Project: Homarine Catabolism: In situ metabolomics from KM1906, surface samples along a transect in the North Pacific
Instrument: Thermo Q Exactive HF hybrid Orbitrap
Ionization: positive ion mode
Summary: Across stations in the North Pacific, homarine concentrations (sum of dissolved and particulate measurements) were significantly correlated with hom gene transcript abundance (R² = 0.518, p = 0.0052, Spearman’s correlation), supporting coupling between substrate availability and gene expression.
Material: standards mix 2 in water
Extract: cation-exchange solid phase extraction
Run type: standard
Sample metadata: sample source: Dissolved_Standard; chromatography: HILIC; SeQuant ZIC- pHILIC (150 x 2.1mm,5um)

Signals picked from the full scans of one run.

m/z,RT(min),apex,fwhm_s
198.149,21.67,2.8e4,19
115.051,21.67,2.6e4,41
162.009,21.67,2.6e4,20
154.086,21.67,2.5e4,31
297.243,21.68,3.4e4,18
362.929,21.68,3.0e4,40
269.108,21.68,2.7e4,127
109.102,21.70,9.5e4,533
153.128,21.70,4.2e4,197
274.944,21.70,2.7e4,100
300.885,21.71,4.3e4,60
171.138,21.73,6.5e4,270
250.051,21.73,5.0e4,37
384.914,21.73,2.9e4,15
252.046,21.73,2.5e4,21
140.959,21.74,3.8e4,85
105.070,21.74,3.4e4,231
187.133,21.77,3.1e4,79
202.144,21.77,3.0e4,12
130.159,21.79,1.7e5,37
132.965,21.79,8.2e4,41
60.058,21.79,5.2e4,6
281.248,21.80,2.8e4,25
402.885,21.84,2.6e4,11
120.066,21.84,2.6e4,49
156.949,21.85,2.4e4,60
60.058,21.87,4.2e4,6
240.919,21.87,3.4e4,131
109.065,21.87,3.1e4,123
188.032,21.88,3.5e4,25
258.110,21.90,2.6e4,21
257.968,21.91,4.4e4,7
149.014,21.91,2.5e4,11
123.965,21.93,1.4e5,12
297.961,21.93,4.2e4,48
164.067,21.93,3.5e4,91
172.097,21.93,3.1e4,70
138.055,21.93,3.0e4,17
235.061,21.93,2.8e4,27
171.102,21.94,7.8e4,373
